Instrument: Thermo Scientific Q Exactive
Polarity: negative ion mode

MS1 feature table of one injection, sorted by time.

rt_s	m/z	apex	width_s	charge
581	177.092	4.1e4	55	-
581	286.891	3.8e4	23	-
582	131.138	2.6e5	10	-
582	125.900	2.0e5	31	-
582	128.072	1.1e5	50	-
582	218.103	6.5e4	10	-
582	343.173	5.1e4	11	-
582	192.088	4.0e4	15	-
582	131.079	4.0e4	8	-
582	441.153	3.8e4	11	-
582	173.118	3.7e4	86	-
584	112.052	3.2e5	6	-
584	246.066	2.1e5	18	-
584	293.176	1.3e5	17	-
584	99.009	7.6e4	40	-
584	190.043	6.2e4	18	-
584	365.167	5.8e4	4	-
584	297.153	5.2e4	18	-
584	116.043	4.4e4	21	-
584	110.036	3.8e4	24	-
584	145.070	3.6e4	48	-
585	130.109	1.3e5	14	-
585	328.069	7.3e4	21	-
585	185.118	6.5e4	189	-
585	147.946	6.1e4	21	-
585	125.036	6.0e4	17	-
585	158.989	5.2e4	30	-
585	168.030	4.4e4	58	-
586	118.969	5.5e4	57	-
586	250.145	5.1e4	118	-
586	121.944	4.6e4	27	-
586	155.108	4.6e4	110	-
586	80.917	4.0e4	42	-
586	154.062	3.4e4	27	-
588	112.052	3.4e5	42	-
588	92.928	5.1e4	44	-
588	215.129	4.8e4	16	-
588	122.968	4.0e4	44	-
588	354.102	3.7e4	11	-
588	160.935	3.4e4	13	-
589	141.070	1.8e5	18	-
589	158.939	7.6e4	20	-
589	96.009	4.3e4	91	-
589	328.985	4.0e4	39	-
591	207.945	4.2e4	29	-
593	148.101	1.5e5	6	-
593	133.050	1.3e5	34	-
593	301.121	7.5e4	13	-
593	121.072	3.8e4	60	-
593	263.013	3.6e4	34	-
593	244.906	3.3e4	44	-
595	236.971	1.7e5	38	-
595	223.020	1.6e5	160	-
595	124.052	4.3e4	19	-
595	217.105	4.3e4	27	-
596	188.036	1.3e5	34	-
596	235.974	8.3e4	30	-
596	220.945	3.5e4	46	-
598	105.989	3.8e5	80	-
598	143.021	1.1e5	176	-
598	206.002	9.9e4	19	-
598	202.029	7.4e4	36	-
598	222.012	6.6e4	23	-
598	232.026	6.5e4	36	-
598	326.001	5.9e4	17	-
598	149.041	5.8e4	16	-
598	231.050	5.1e4	19	-
598	359.973	3.9e4	21	-
598	244.032	3.7e4	20	-
598	312.050	3.4e4	13	-
599	319.077	1.3e5	19	-
599	149.043	1.2e5	30	-
599	290.056	4.2e4	17	-
599	207.999	3.5e4	17	-
601	140.964	1.7e5	24	-
601	100.040	1.0e5	33	-
601	270.039	5.4e4	20	-
601	346.026	4.1e4	17	-
602	233.021	2.6e5	21	-
602	144.030	1.8e5	32	-
602	324.006	1.2e5	21	-
602	126.020	7.5e4	33	-
602	294.001	5.8e4	20	-
602	264.022	5.5e4	20	-
603	115.004	1.3e5	10	-
603	123.989	1.1e5	44	-
603	306.033	7.8e4	20	-
603	280.957	5.0e4	37	-
606	234.976	4.1e5	60	-
606	141.070	1.6e5	10	-
606	148.101	1.5e5	11	-
606	140.963	1.5e5	7	-
606	147.986	1.4e5	16	-
606	246.981	1.4e5	74	-
606	143.991	1.3e5	57	-
606	299.006	8.6e4	33	-
606	220.996	8.3e4	62	-
606	240.964	5.5e4	31	-
606	179.035	4.9e4	12	-
606	338.999	3.5e4	27	-
606	283.029	3.4e4	29	-
608	256.996	9.2e4	30	-
608	222.915	4.7e4	32	-
608	322.968	4.4e4	30	-
608	156.943	4.3e4	30	-
609	294.904	5.0e4	46	-
611	153.092	3.7e4	9	-
612	132.982	3.8e5	29	-
612	90.971	3.8e5	16	-
612	174.105	3.1e5	9	-
612	254.171	1.8e5	7	-
612	297.157	1.5e5	9	-
612	199.098	1.5e5	9	-
612	132.030	9.5e4	13	-
612	142.996	9.5e4	83	-
612	129.019	9.1e4	11	-
612	380.164	7.1e4	9	-
612	159.015	5.5e4	29	-
612	361.156	5.3e4	7	-
612	156.121	4.8e4	7	-
612	228.958	3.9e4	29	-
612	197.082	3.6e4	13	-
612	146.046	3.5e4	10	-
613	237.092	1.7e5	7	-
613	201.113	1.1e5	9	-
613	134.061	1.1e5	12	-
613	144.975	9.9e4	20	-
613	261.944	6.9e4	10	-
613	96.960	5.2e4	9	-
613	176.093	3.9e4	10	-
613	122.994	3.7e4	32	-
613	184.968	3.7e4	24	-
613	327.916	3.5e4	12	-
615	221.951	2.5e5	10	-
615	171.066	2.5e5	9	-
615	116.035	1.7e5	9	-
615	221.067	1.6e5	7	-
615	108.022	1.1e5	9	-
615	105.019	1.0e5	12	-
615	94.030	8.6e4	13	-
615	108.029	8.3e4	9	-
615	173.057	7.2e4	6	-
615	182.057	7.2e4	7	-
615	152.072	5.4e4	9	-
615	112.040	5.1e4	47	-
615	109.029	4.9e4	12	-
615	159.041	4.8e4	6	-
615	182.010	4.7e4	7	-
615	139.043	4.5e4	10	-
615	155.071	4.3e4	114	-
615	281.039	3.7e4	12	-
615	154.966	3.5e4	6	-
616	130.134	2.7e5	19	-
616	117.929	2.4e5	13	-
616	99.926	1.4e5	13	-
616	127.077	1.3e5	10	-
616	343.072	1.0e5	6	-
616	114.934	9.7e4	13	-
616	224.057	7.8e4	9	-
616	171.041	7.0e4	7	-
616	259.057	6.4e4	6	-
616	218.044	5.7e4	10	-
616	118.927	5.3e4	13	-
616	217.108	4.4e4	10	-
616	192.061	3.9e4	6	-
616	215.093	3.7e4	19	-
616	213.077	3.7e4	12	-
616	278.065	3.4e4	7	-
618	348.140	1.9e5	9	-
618	136.892	1.6e5	13	-
618	272.883	6.0e4	17	-
618	115.921	5.1e4	26	-
618	189.077	5.1e4	13	-
618	283.142	4.8e4	6	-
618	287.065	4.7e4	9	-
618	192.911	4.0e4	26	-
619	173.082	1.9e5	9	-
619	148.102	9.7e4	10	-
619	160.089	8.5e4	9	-
619	140.964	6.1e4	9	-
619	135.895	5.3e4	13	-
619	94.951	4.1e4	9	-
619	81.046	3.9e4	36	-
621	147.987	1.1e5	9	-
622	72.993	1.1e5	69	-
622	206.950	3.8e4	42	-
624	235.072	1.6e5	10	-
624	122.072	6.3e4	7	-
624	166.062	5.4e4	14	-
625	313.120	2.9e5	10	1
626	145.014	1.6e5	13	-
626	236.953	8.9e4	33	-
626	366.055	3.6e4	6	-
626	351.100	3.4e4	6	-
626	287.026	3.4e4	23	-
628	124.007	3.4e5	7	-
628	130.040	2.1e5	21	-
628	178.984	3.5e4	27	-
629	87.045	3.0e5	255	-
629	281.108	1.6e5	14	1
629	130.135	1.1e5	7	-
629	251.097	4.5e4	13	-
631	361.141	3.7e5	10	1
631	112.052	3.2e5	21	-
631	181.064	2.4e5	14	1
631	356.029	1.3e5	13	-
631	276.054	1.3e5	14	-
631	134.061	1.2e5	14	-
631	162.056	6.5e4	14	-
631	236.024	5.2e4	21	-
631	249.981	5.0e4	11	-
631	358.024	5.0e4	14	-
631	602.153	4.0e4	10	-
631	133.053	4.0e4	14	-
631	465.125	3.9e4	14	-
631	279.992	3.6e4	11	-
631	296.007	3.4e4	13	-
632	586.178	3.1e5	11	1
632	107.050	1.7e5	17	-
632	399.096	1.7e5	13	-
632	354.032	1.5e5	13	-
632	789.235	9.6e4	11	1
632	441.081	7.3e4	13	-
632	468.100	6.8e4	13	-
632	218.022	6.6e4	21	-
632	208.935	6.1e4	20	-
632	216.043	5.9e4	11	-
632	148.041	5.1e4	46	-
632	417.060	4.6e4	10	-
634	238.025	2.9e5	17	1
634	278.001	1.1e5	20	-
634	608.160	9.5e4	13	1
634	278.044	9.2e4	17	-
634	421.078	7.0e4	17	-
634	136.077	4.2e4	11	-
635	124.040	3.4e4	104	-
636	203.052	1.7e5	21	-
636	196.994	1.5e5	66	-
636	235.954	1.4e5	23	-
636	344.073	9.6e4	33	-
636	234.981	7.0e4	126	-
636	487.107	5.0e4	16	-
636	180.040	4.2e4	16	-
636	300.026	3.5e4	24	-
638	284.052	2.8e5	33	1
638	427.086	1.1e5	21	-
639	242.041	1.3e5	36	-
641	245.043	1.7e5	9	-
642	115.004	5.4e4	16	-
644	180.145	2.2e5	9	-
644	308.013	1.5e5	33	-
644	130.135	1.3e5	10	-
644	141.071	7.3e4	9	-
644	140.964	7.0e4	14	-
644	159.066	6.5e4	21	-
644	324.044	6.2e4	24	-
644	95.011	5.3e4	10	-
644	420.105	4.1e4	13	-
644	366.055	3.5e4	23	-
645	101.061	3.6e5	124	-
645	348.006	5.7e4	27	-
648	94.951	7.0e4	14	-
648	260.007	5.0e4	34	-
648	92.928	3.5e4	16	-
649	76.970	4.1e5	50	-
649	358.113	2.6e5	17	1
649	107.036	7.1e4	20	-
649	120.057	6.6e4	9	-
649	132.057	6.4e4	13	-
649	116.052	5.5e4	13	-
649	91.030	4.3e4	28	-
649	397.102	3.6e4	11	-
651	116.057	2.0e5	7	-
651	96.977	1.5e5	41	-
651	293.176	1.0e5	51	-
651	122.022	8.9e4	24	-
651	534.152	5.3e4	16	-
651	319.128	4.9e4	10	-
651	96.985	4.5e4	39	-
651	116.092	4.1e4	18	-
651	214.072	3.8e4	33	-
652	294.029	1.1e5	14	-
652	95.010	6.9e4	24	-
652	238.067	6.8e4	17	-
652	232.050	6.2e4	17	-
652	379.091	5.8e4	20	-
652	121.014	5.4e4	73	-
652	164.035	4.8e4	36	-
652	262.028	4.7e4	18	-
652	134.866	4.6e4	18	-
652	276.932	3.7e4	56	-
652	77.969	3.6e4	66	-
654	212.060	3.2e5	15	1
654	255.133	3.1e5	11	1
654	292.034	2.9e5	17	-
654	95.980	2.3e5	49	-
654	85.029	1.3e5	49	-
654	289.071	1.2e5	13	-
654	233.151	1.0e5	11	-
654	190.040	9.2e4	16	-
654	109.041	9.0e4	137	-
654	179.990	6.4e4	14	-
654	127.897	5.9e4	16	-
654	161.045	5.7e4	21	-
654	254.107	4.1e4	10	-
654	122.993	3.4e4	24	-
654	340.924	3.3e4	31	-
655	123.902	3.7e5	21	-
655	200.054	2.4e5	17	-
655	349.092	2.1e5	11	1
655	225.015	1.3e5	16	-
655	132.868	8.2e4	21	-
655	291.066	6.9e4	10	-
655	274.061	6.8e4	15	-
655	187.061	4.4e4	13	-
655	258.083	3.8e4	18	-
656	129.092	2.4e5	429	-
656	117.034	1.4e5	14	-
656	125.899	1.0e5	21	-
656	119.947	8.0e4	57	-
656	232.013	5.5e4	18	-
656	134.865	5.5e4	16	-
658	114.937	6.9e4	20	-
658	214.049	5.7e4	20	-
658	147.946	4.2e4	23	-
658	166.957	3.9e4	31	-
658	118.051	3.8e4	16	-
659	125.900	1.8e5	20	-
659	166.014	7.1e4	48	-
659	222.016	6.2e4	20	-
659	98.949	5.5e4	21	-
659	101.981	5.3e4	40	-
659	114.056	4.6e4	37	-
659	172.142	3.7e4	204	-
661	95.980	2.4e5	29	-
661	130.040	1.1e5	10	-
661	182.989	5.6e4	29	-
661	258.921	5.1e4	53	-
661	122.967	5.1e4	36	-
661	232.979	4.7e4	79	-
661	173.957	4.2e4	56	-
661	80.012	4.1e4	39	-
661	164.978	3.6e4	14	-
662	112.052	3.1e5	24	-
662	130.135	1.4e5	11	-
662	176.984	1.1e5	69	-
662	95.010	6.7e4	26	-
662	213.015	5.7e4	26	-
662	180.926	4.7e4	27	-
662	121.072	3.3e4	43	-
663	270.943	9.8e4	31	-
663	211.000	8.3e4	43	-
663	198.954	7.2e4	79	-
663	204.913	6.1e4	29	-
663	157.098	5.6e4	17	-
665	134.973	6.0e4	46	-
665	206.950	3.8e4	36	-
666	225.052	4.1e4	30	-
666	268.924	3.4e4	20	-
668	112.986	2.5e5	108	-
668	131.035	2.3e5	11	-
668	246.981	9.6e4	38	-
669	154.947	2.9e5	73	-
671	100.986	1.2e5	46	-
671	183.005	9.9e4	73	-
671	244.906	4.6e4	19	-
671	155.947	3.6e4	72	-
672	181.009	3.4e5	41	-
672	162.960	3.2e5	31	-
672	144.975	9.1e4	36	-
672	294.904	6.5e4	22	-
672	141.071	5.8e4	12	-
672	310.935	4.3e4	26	-
672	334.897	3.5e4	20	-
673	228.932	1.9e5	30	-
673	184.968	4.1e4	22	-
675	204.971	2.4e5	34	-
675	188.939	1.9e5	27	-
675	207.945	3.4e4	24	-
676	143.991	8.2e4	31	-
676	286.974	5.1e4	29	-
676	135.895	3.4e4	16	-
676	328.984	3.3e4	47	-
678	145.051	1.1e5	16	-
679	140.964	7.4e4	19	-
681	195.906	7.8e4	17	-
682	112.052	3.0e5	8	-
682	236.953	7.4e4	16	-
682	115.007	6.8e4	40	-
684	116.032	1.9e5	4	-
684	115.921	4.1e4	14	-
685	87.027	2.2e5	6	-
685	145.003	7.2e4	17	-
685	283.998	5.7e4	10	-
685	156.005	4.6e4	76	-
685	367.027	3.4e4	7	-
686	475.133	1.6e5	14	-
686	251.048	1.2e5	36	-
686	269.059	8.6e4	35	-
686	474.137	4.2e4	8	-
